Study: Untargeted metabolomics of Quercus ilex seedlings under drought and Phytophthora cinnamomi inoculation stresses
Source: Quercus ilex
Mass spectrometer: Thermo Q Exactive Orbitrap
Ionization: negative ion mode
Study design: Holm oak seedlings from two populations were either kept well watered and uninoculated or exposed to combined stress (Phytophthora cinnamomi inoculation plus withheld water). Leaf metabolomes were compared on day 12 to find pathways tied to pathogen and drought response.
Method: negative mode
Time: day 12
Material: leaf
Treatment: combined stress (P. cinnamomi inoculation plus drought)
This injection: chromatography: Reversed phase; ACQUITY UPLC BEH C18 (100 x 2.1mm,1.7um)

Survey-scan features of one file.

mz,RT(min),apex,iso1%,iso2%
112.982,7.46,2.7e6,-,-
255.160,7.46,1.0e6,15,-
643.278,7.46,9.3e5,40,-
367.116,7.46,7.7e5,-,-
215.010,7.47,7.0e6,11,-
112.982,7.47,2.7e6,-,-
291.121,7.47,2.0e6,15,-
581.260,7.47,1.5e6,30,-
633.349,7.47,1.5e6,39,-
473.273,7.47,9.3e5,-,-
551.250,7.47,6.9e6,29,7
685.380,7.47,8.8e5,44,-
619.237,7.47,8.6e5,38,-
713.411,7.47,7.9e5,47,-
445.244,7.48,6.2e6,26,-
513.231,7.48,2.3e6,26,26
611.307,7.49,1.0e6,36,-
253.106,7.49,4.7e6,13,-
78.959,7.49,2.2e6,-,-
321.093,7.49,1.8e6,-,-
469.229,7.49,8.8e5,25,-
411.070,7.50,5.4e6,21,4
655.333,7.50,3.0e6,34,11
297.077,7.50,2.9e6,22,-
479.156,7.50,1.3e6,27,-
577.229,7.50,1.4e6,29,-
639.245,7.51,1.3e6,35,-
593.130,7.51,7.8e5,30,-
130.944,7.52,9.0e6,1,-
78.959,7.52,2.4e6,-,-
477.234,7.52,8.5e5,-,-
379.270,7.53,1.0e6,26,-
645.274,7.54,7.5e5,38,-
99.926,7.54,7.5e5,-,-
577.286,7.55,3.5e6,32,7
521.224,7.55,2.5e6,26,-
459.224,7.55,2.0e6,25,-
611.307,7.55,1.2e6,42,-
749.133,7.58,2.4e6,45,13
755.161,7.58,2.2e6,47,15
703.128,7.58,9.5e5,40,-
501.161,7.59,9.7e5,29,-
225.113,7.59,1.5e6,17,-
130.944,7.60,8.7e6,-,-
637.342,7.60,1.4e6,44,-
569.354,7.60,5.2e6,31,7
447.223,7.60,2.5e6,23,-
561.216,7.61,6.3e6,28,6
520.910,7.61,4.3e6,-,-
545.200,7.61,1.5e6,24,-
507.244,7.61,4.4e6,26,5
675.229,7.61,1.7e6,33,8
483.200,7.61,8.5e5,27,-
685.380,7.62,8.3e5,36,-
78.959,7.62,2.3e6,-,-
635.326,7.62,8.7e5,31,-
118.927,7.62,8.0e5,-,-
857.454,7.62,7.5e5,44,-
267.124,7.63,3.2e6,16,-
567.338,7.63,2.9e6,31,-
599.234,7.63,2.5e6,30,-
505.229,7.63,1.5e6,27,-
469.229,7.63,1.2e6,26,-
709.380,7.64,1.2e6,53,-
130.944,7.65,9.3e6,1,-
445.244,7.65,2.3e6,26,-
113.989,7.66,8.8e6,-,-
117.929,7.66,2.6e6,-,-
711.396,7.67,2.6e6,43,10
78.959,7.67,2.1e6,-,-
144.923,7.67,2.1e6,-,-
375.166,7.67,1.9e6,22,-
509.223,7.67,1.8e6,25,-
575.250,7.67,1.3e6,45,-
407.301,7.67,7.8e5,28,-
569.224,7.69,3.9e6,30,7
443.229,7.69,2.4e6,26,-
511.215,7.69,1.5e6,27,-
637.211,7.69,7.7e5,33,-
183.102,7.69,1.0e6,-,-
112.982,7.70,2.8e6,-,-
113.989,7.71,8.6e6,-,-
221.947,7.71,2.9e6,-,-
549.255,7.71,1.3e6,32,95
461.239,7.71,9.1e5,29,-
641.260,7.71,7.6e5,40,-
578.290,7.72,7.6e5,-,-
483.187,7.73,1.0e6,29,-
323.075,7.73,9.1e5,16,-
209.082,7.73,3.4e6,13,-
755.161,7.74,1.5e6,46,17
591.227,7.74,1.3e6,33,-
537.291,7.74,8.6e5,-,-
523.239,7.74,5.6e6,26,7
477.233,7.74,1.3e6,27,-
561.234,7.74,9.0e5,33,-
495.187,7.75,9.4e5,33,-
101.934,7.75,2.4e6,-,-
78.959,7.75,2.2e6,-,-
491.232,7.75,9.0e5,39,-
